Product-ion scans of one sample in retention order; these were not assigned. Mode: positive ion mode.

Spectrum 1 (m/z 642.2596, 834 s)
625.2540 45
624.1830 7
569.9790 6
569.1870 100
551.2191 24
513.0400 6
495.2330 6
458.2391 6
370.9791 4
267.0540 8

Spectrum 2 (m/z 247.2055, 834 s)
229.1310 55
219.1151 100
200.9901 28
159.0661 26
149.0310 29
135.1050 27
115.0740 26
109.1161 33
95.0910 33
56.9500 84

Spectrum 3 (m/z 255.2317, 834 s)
238.2001 7
214.1160 7
200.0480 36
199.1110 9
158.1270 9
119.1040 100
90.9590 7
88.0260 9
83.0280 10
56.9841 15

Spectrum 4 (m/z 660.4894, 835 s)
643.3641 23
503.5240 12
273.2630 15
220.9941 12
176.9650 32
133.1131 100
117.0601 13
89.0160 100
85.0650 20
83.0331 10

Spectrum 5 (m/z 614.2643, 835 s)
597.2930 83
541.1750 100
485.1370 17

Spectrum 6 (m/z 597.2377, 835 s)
541.1671 100
485.1610 29
429.0421 3
409.0920 3
353.0420 8

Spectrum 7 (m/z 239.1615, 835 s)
221.0331 7
119.1111 100
105.0800 2
91.0490 24
73.0340 3
56.9650 2

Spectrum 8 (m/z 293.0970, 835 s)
277.1350 20
238.0990 17
221.0770 100
203.0160 34
198.1050 10
165.1330 12
161.0010 67
123.9940 35
123.0340 50
56.9581 27

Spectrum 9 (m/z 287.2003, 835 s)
269.1551 96
241.2720 47
229.1651 35
227.2161 48
175.0630 71
171.0730 36
161.1340 39
111.0900 100
99.0680 69
69.0770 75

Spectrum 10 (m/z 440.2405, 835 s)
423.3590 37
283.1350 43
239.1301 7
177.0800 32
163.9630 26
132.9620 73
89.0301 100
85.0500 39
71.0590 40
56.9590 26

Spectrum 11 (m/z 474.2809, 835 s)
457.2721 90
359.1860 79
263.2300 68
219.1881 44
216.0620 46
165.0130 77
133.0420 83
123.1330 95
119.1280 100
88.9990 67

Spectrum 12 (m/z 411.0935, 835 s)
393.1830 65
369.1120 51
327.1530 68
272.8410 43
230.9991 100
197.0731 74
133.0961 60
123.0881 65
121.0361 40
95.0300 40

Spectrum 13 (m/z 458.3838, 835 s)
405.2711 18
387.2541 29
203.1021 55
202.1060 22
199.1450 100
181.0050 26
152.9280 29
123.0410 24
121.1071 23
119.1260 68

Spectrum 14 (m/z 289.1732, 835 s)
271.1711 100
229.2000 43
215.0930 22
187.0180 33
173.0950 26
149.0020 21
123.0580 28
121.0131 35
99.0430 33
85.0730 45

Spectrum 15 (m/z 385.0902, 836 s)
298.9980 24
295.1440 16
238.9780 50
227.0121 16
225.0300 100
221.0851 40
167.0170 16
149.0140 19
91.0460 16
73.0121 16

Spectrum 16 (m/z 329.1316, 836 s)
273.0450 11
269.1480 10
239.9991 14
222.0440 17
187.0180 22
174.9081 10
165.0480 34
99.0240 100
97.0130 12
56.9790 7

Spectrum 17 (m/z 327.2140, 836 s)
309.1270 18
267.1701 13
251.0230 16
232.9601 32
174.9330 17
153.0220 15
99.0350 100
95.0270 13
66.9880 8
56.9101 10

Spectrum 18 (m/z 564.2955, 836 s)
547.3760 12
505.1690 27
381.1890 15
359.2200 8
263.1670 11
146.9791 19
135.1490 26
133.0661 25
119.1281 100
86.0990 9

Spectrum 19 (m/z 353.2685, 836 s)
335.1410 18
297.1851 100
295.1910 20
133.0790 23
119.0420 16
109.1040 14
99.1311 19
95.0700 17
83.0601 28
57.0391 23

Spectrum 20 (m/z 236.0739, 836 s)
219.0600 100
180.1051 51
179.0500 24
140.9411 67
105.0110 13
104.0800 12
89.0420 20
76.9730 10
57.9411 25
56.9901 79

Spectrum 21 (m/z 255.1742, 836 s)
237.0960 16
213.0150 20
199.1030 100
195.2061 18
171.1130 15
156.9951 34
83.0480 15
81.0560 16
69.0260 19
56.9481 28

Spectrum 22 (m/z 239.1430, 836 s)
222.0521 12
183.1271 3
120.1251 92
119.0370 100
111.1340 3
92.0400 25
91.0320 31
72.9890 4
58.0140 7
56.9581 7

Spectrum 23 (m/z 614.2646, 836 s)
598.2250 74
597.1461 5
542.3100 100
541.2941 12
540.9700 6
486.1480 8
357.2411 4
353.0160 8
140.9710 5
123.1010 5

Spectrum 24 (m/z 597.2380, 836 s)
542.7590 5
542.1880 100
541.1431 18
527.3980 3
486.1570 24
485.0770 10
353.9280 5
353.0330 9
119.0441 3
102.0910 3

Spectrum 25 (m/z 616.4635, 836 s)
599.2860 21
581.2731 15
460.3740 16
177.1700 23
133.1370 100
117.1030 16
89.0420 93
85.0280 27
72.9960 14
70.9930 32

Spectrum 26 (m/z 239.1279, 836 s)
221.0410 7
119.0751 100
91.0380 25
73.0410 2

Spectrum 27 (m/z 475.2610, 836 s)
457.2960 10
419.2231 100
401.1050 38
363.1820 47
360.3260 10
345.2410 15
307.0760 10
289.0251 11
119.0841 14
88.9650 13

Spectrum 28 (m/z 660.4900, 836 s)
644.6060 20
643.2050 17
642.8461 14
149.0711 14
136.8580 14
134.0870 15
133.1080 87
89.1050 100
85.0330 50
71.0350 32

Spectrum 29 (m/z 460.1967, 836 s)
300.0670 30
242.0910 24
241.0570 27
240.0890 25
239.1281 27
226.0330 29
224.9960 40
149.0330 22
133.0201 23
119.1111 100

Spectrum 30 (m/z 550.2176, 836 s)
335.1100 100
297.2260 8
242.1500 9
241.2000 27
239.9931 15
239.0960 15
224.9451 8
223.0961 12
222.0480 11
149.0220 7

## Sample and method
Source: Homo sapiens
Acquired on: Orbitrap Eclipse
Study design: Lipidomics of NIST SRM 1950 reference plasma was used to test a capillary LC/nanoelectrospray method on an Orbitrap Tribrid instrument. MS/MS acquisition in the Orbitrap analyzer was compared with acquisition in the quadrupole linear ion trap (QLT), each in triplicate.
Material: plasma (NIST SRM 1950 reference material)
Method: MS/MS in quadrupole linear ion trap
Title: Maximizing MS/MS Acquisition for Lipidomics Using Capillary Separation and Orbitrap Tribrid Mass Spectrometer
